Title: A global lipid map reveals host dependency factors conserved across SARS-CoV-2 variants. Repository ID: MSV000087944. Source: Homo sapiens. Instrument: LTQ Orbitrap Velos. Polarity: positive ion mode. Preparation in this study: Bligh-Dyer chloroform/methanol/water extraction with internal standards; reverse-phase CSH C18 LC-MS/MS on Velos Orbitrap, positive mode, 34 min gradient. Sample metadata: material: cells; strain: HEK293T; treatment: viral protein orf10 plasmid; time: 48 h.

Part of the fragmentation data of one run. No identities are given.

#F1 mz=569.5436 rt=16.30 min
{[271.2816,100%] | [225.1475,53%] | [253.2373,28%] | [327.3526,16%] | [135.1454,12%] | [495.5840,10%] | [149.0948,9%] | [163.2063,5%] | [123.1233,5%] | [121.0295,5%]}

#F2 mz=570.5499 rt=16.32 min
{[272.3066,100%] | [225.1789,52%] | [273.2881,34%] | [254.2915,20%] | [226.2871,13%] | [135.0768,10%] | [328.3296,9%] | [497.5993,8%] | [149.0370,7%] | [123.0610,5%]}

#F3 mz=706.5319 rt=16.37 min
{[184.0744,100%] | [185.0780,27%] | [186.0788,13%]}

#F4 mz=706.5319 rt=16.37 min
{[184.0331,100%] | [185.0442,30%] | [186.0335,12%]}

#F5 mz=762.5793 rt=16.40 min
{[563.5555,100%] | [577.6343,81%] | [621.5682,76%] | [704.5863,72%] | [184.0137,28%] | [522.3305,16%] | [576.5739,15%] | [703.4435,14%] | [550.4856,13%] | [744.5397,8%]}

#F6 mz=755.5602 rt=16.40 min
{[184.0742,100%] | [570.5505,42%] | [185.0780,13%] | [225.2215,4%] | [272.2944,4%] | [359.3301,4%]}

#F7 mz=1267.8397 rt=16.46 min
{[1211.9846,100%] | [1191.9796,67%] | [767.6505,36%] | [1163.7405,34%] | [1211.1798,32%] | [1167.6338,32%] | [1113.1248,27%] | [1210.1901,26%] | [1125.8787,23%] | [621.3352,19%]}

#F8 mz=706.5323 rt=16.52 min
{[184.0742,100%] | [185.0778,27%] | [186.0786,12%]}

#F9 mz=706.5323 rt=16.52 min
{[184.0209,100%] | [185.0093,32%] | [186.0208,12%]}

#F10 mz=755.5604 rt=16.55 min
{[184.0743,100%] | [570.5502,49%] | [185.0778,13%] | [222.0151,5%] | [299.2604,5%] | [225.2217,4%]}

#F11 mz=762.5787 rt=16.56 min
{[621.5267,100%] | [577.5734,34%] | [563.6215,18%] | [184.0623,17%] | [703.6155,13%] | [733.1340,9%] | [579.5814,9%] | [702.5883,7%] | [744.8097,5%] | [704.4744,5%]}

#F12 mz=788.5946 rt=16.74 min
{[730.6061,100%] | [577.5337,99%] | [603.5379,83%] | [729.6598,40%] | [184.0381,35%] | [589.5289,32%] | [647.6266,28%] | [728.6970,22%] | [601.6293,20%] | [476.3854,18%]}

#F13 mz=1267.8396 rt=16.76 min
{[1097.6569,100%] | [1211.6915,67%] | [1153.6422,41%] | [984.7477,31%] | [985.4578,28%] | [730.9178,22%] | [932.5771,18%] | [1191.9723,18%] | [899.6350,17%] | [754.5875,16%]}

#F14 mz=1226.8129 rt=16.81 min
{[1153.5566,100%] | [1097.6647,48%] | [1041.5933,25%] | [1096.9625,19%] | [1040.8199,6%] | [931.6111,4%] | [985.6566,4%] | [1152.2551,4%]}

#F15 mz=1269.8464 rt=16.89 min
{[986.4848,100%] | [1042.7664,84%] | [1098.6357,53%] | [1252.9475,48%] | [1012.0372,41%] | [1196.8503,38%] | [656.9464,36%] | [1122.6118,36%] | [1251.7350,35%] | [819.5142,34%]}

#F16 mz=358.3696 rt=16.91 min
{[339.3842,100%] | [268.3304,73%] | [266.2135,45%] | [341.3800,42%] | [145.1531,39%] | [298.1635,30%] | [132.9998,16%] | [263.2142,14%] | [150.1667,13%] | [85.1037,13%]}

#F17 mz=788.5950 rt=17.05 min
{[730.7038,100%] | [603.7224,87%] | [647.6989,69%] | [589.6899,28%] | [184.0524,24%] | [603.0441,22%] | [577.6598,20%] | [771.7623,18%] | [770.6877,17%] | [601.6372,17%]}

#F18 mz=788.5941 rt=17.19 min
{[184.0744,100%] | [603.5370,67%] | [210.9785,18%] | [339.2928,13%] | [265.2549,13%] | [95.0866,9%] | [352.2892,7%] | [694.9778,7%] | [388.2360,5%] | [526.6812,5%]}

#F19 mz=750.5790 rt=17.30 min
{[692.6033,100%] | [609.6262,34%] | [565.5999,16%] | [691.6393,16%] | [732.6591,9%] | [439.4365,4%] | [567.5130,4%] | [496.1439,4%] | [733.6526,4%] | [497.5518,4%]}

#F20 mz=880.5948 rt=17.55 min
{[793.4783,100%] | [509.2028,12%] | [323.9697,9%] | [465.2402,9%] | [694.2040,8%] | [293.9803,7%] | [284.1431,7%] | [384.8069,7%] | [184.0721,7%] | [472.4117,7%]}

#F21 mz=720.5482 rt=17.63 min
{[184.0745,100%] | [185.0780,24%] | [720.5499,11%] | [186.0788,9%]}

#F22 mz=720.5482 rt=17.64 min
{[184.0401,100%] | [185.0362,29%] | [186.0336,8%] | [702.5885,6%] | [596.4840,4%]}

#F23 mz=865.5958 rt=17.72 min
{[680.6279,100%] | [780.6843,23%] | [679.7068,13%] | [764.6473,4%] | [581.8390,4%] | [783.7482,4%] | [828.9122,4%] | [806.8232,3%] | [847.7227,3%]}

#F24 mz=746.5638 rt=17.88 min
{[184.0824,100%] | [185.0741,23%] | [622.5910,10%] | [186.0678,9%]}

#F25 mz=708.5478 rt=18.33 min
{[184.0743,100%] | [185.0779,27%] | [186.0786,11%] | [184.0538,3%]}

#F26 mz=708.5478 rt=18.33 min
{[184.0532,100%] | [185.0537,33%] | [186.0142,13%]}

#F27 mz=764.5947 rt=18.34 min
{[623.5326,100%] | [706.5668,19%] | [579.5770,12%] | [746.6879,6%] | [705.8530,3%]}

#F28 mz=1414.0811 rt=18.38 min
{[707.6533,100%] | [706.6135,64%] | [708.6375,57%] | [721.6378,16%] | [722.7015,9%] | [720.5905,9%] | [890.7451,6%] | [1355.1974,5%] | [891.7377,5%] | [889.6714,4%]}

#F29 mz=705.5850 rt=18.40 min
{[184.0741,100%] | [185.0779,28%] | [186.0785,12%]}

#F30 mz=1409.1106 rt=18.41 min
{[889.4945,100%] | [706.5145,77%] | [703.6005,51%] | [720.5212,9%] | [702.9548,6%]}

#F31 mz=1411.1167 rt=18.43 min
{[890.7377,100%] | [707.6349,65%] | [891.7236,55%] | [704.6509,47%] | [706.6358,45%] | [708.6715,39%] | [889.7838,39%] | [703.6614,33%] | [705.7395,22%] | [722.6465,10%]}

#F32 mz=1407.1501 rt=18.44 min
{[703.5763,100%] | [704.5522,92%] | [886.5688,76%] | [887.6116,67%] | [717.5997,6%] | [718.6469,4%] | [685.5531,4%] | [686.6241,3%]}

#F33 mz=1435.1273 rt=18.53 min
{[915.6903,100%] | [732.5658,96%] | [703.5617,67%] | [914.9930,17%] | [746.5679,10%] | [717.6569,4%]}

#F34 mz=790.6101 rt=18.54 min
{[649.5435,100%] | [732.5677,85%] | [605.5510,74%] | [591.5445,37%] | [610.6252,26%] | [183.9975,20%] | [604.7764,16%] | [262.2778,13%] | [628.6136,8%] | [603.6058,6%]}

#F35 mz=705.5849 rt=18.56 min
{[184.0743,100%] | [185.0779,27%] | [186.0788,12%]}

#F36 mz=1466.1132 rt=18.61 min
{[733.9735,100%] | [732.9572,96%] | [734.7097,22%] | [747.6886,10%] | [746.6760,7%] | [916.7256,5%] | [748.6705,4%]}

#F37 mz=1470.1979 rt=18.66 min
{[915.6166,100%] | [732.6102,80%] | [738.7507,56%] | [746.6761,9%] | [737.9453,7%] | [916.4694,3%]}

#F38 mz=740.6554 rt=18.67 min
{[184.0743,100%] | [185.0779,24%] | [186.0787,10%]}

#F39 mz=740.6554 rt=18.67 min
{[184.0211,100%] | [185.0199,29%] | [722.7383,17%] | [186.0196,10%] | [599.5294,8%] | [681.5526,3%]}

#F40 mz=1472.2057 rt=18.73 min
{[916.6543,100%] | [733.5916,91%] | [917.6772,66%] | [739.6664,63%] | [915.5961,56%] | [732.5625,54%] | [734.6099,48%] | [740.6719,42%] | [738.6351,40%] | [747.6105,9%]}

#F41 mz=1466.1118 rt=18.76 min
{[733.6378,100%] | [732.6390,68%] | [734.6096,58%] | [747.6746,19%] | [748.6315,8%] | [746.5630,8%] | [916.6819,7%] | [917.7316,6%] | [1407.2014,4%]}

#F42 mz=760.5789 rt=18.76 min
{[184.0744,100%] | [701.5591,23%] | [185.0779,22%] | [577.5663,17%] | [186.0788,7%]}

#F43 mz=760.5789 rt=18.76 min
{[701.6484,100%] | [184.0612,48%] | [185.0395,10%] | [700.8371,8%] | [577.6313,4%]}

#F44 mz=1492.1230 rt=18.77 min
{[759.6108,100%] | [733.5729,86%] | [760.6033,62%] | [758.5734,52%] | [732.6006,51%] | [734.5898,42%] | [754.5721,17%] | [773.6812,11%] | [747.6937,8%] | [746.6991,7%]}

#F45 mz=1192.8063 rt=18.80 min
{[1063.6667,100%] | [1119.7837,84%] | [1007.5376,68%] | [1062.6350,61%] | [1045.8339,60%] | [989.7444,44%] | [1118.4471,35%] | [841.6501,26%] | [897.7866,25%] | [1101.7761,18%]}

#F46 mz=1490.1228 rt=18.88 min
{[758.5369,100%] | [732.5318,92%] | [772.5771,17%] | [746.5187,13%] | [1431.0807,6%] | [915.5984,5%] | [941.5966,5%]}

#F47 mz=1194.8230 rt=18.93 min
{[840.9808,100%] | [731.4701,62%] | [729.3324,58%] | [784.5679,55%] | [785.4214,48%] | [675.4363,45%] | [897.1722,41%] | [619.3729,24%] | [728.2869,23%] | [563.2894,22%]}

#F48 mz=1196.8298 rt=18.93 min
{[564.2332,100%] | [732.4220,73%] | [563.2300,66%] | [676.3590,65%] | [620.2963,61%] | [733.4244,59%] | [219.1753,57%] | [677.3622,44%] | [565.2361,44%] | [619.2928,39%]}

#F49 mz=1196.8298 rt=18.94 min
{[786.2923,100%] | [842.3124,98%] | [785.2980,81%] | [841.2803,81%] | [732.4796,67%] | [730.2694,62%] | [729.1584,61%] | [731.4285,58%] | [898.4014,47%] | [676.3979,42%]}

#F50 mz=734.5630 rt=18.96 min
{[184.0722,100%] | [185.0698,25%] | [186.0890,10%] | [482.5020,3%]}

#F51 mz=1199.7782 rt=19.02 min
{[921.7175,100%] | [922.7228,38%] | [899.8124,15%] | [844.6350,12%] | [732.4134,10%] | [843.3595,9%] | [900.7109,9%] | [788.5118,9%] | [787.6486,9%] | [733.4683,8%]}

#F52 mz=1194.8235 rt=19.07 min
{[729.2895,100%] | [731.4895,93%] | [785.4269,91%] | [841.4601,77%] | [784.4622,77%] | [840.7335,74%] | [897.2725,69%] | [675.4304,65%] | [619.3553,39%] | [563.2904,34%]}

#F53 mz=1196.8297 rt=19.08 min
{[842.2952,100%] | [786.3129,92%] | [785.2673,69%] | [730.2957,61%] | [732.4530,60%] | [731.3757,59%] | [841.2137,57%] | [729.1909,52%] | [787.2634,47%] | [676.4030,44%]}

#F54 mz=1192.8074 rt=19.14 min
{[1007.4360,100%] | [259.1198,78%] | [989.6105,55%] | [1045.7551,46%] | [897.6531,30%] | [1063.7823,29%] | [951.5100,26%] | [841.5827,22%] | [785.5514,21%] | [1063.1376,19%]}

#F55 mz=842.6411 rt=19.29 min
{[184.0744,100%] | [760.4907,58%] | [477.2352,14%] | [719.5307,10%] | [286.0205,6%] | [595.4324,6%] | [810.7246,6%] | [328.2772,6%] | [494.9350,6%] | [402.9554,6%]}

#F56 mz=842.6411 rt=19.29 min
{[784.7250,100%] | [760.6840,23%] | [657.7776,11%] | [741.6402,10%] | [783.7748,9%] | [782.8311,4%] | [560.4188,4%]}

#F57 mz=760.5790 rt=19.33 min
{[184.0742,100%] | [185.0778,21%] | [186.0786,8%]}

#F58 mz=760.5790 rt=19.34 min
{[184.0203,100%] | [185.0244,22%] | [478.2426,9%] | [186.0266,8%] | [506.2452,6%] | [701.6737,4%] | [441.2991,4%] | [717.4522,3%]}

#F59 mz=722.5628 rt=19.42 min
{[184.0743,100%] | [185.0779,27%] | [186.0789,11%] | [722.5591,11%]}

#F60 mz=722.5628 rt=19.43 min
{[184.0544,100%] | [185.0704,30%] | [598.5706,18%] | [186.0428,13%] | [705.5870,7%]}
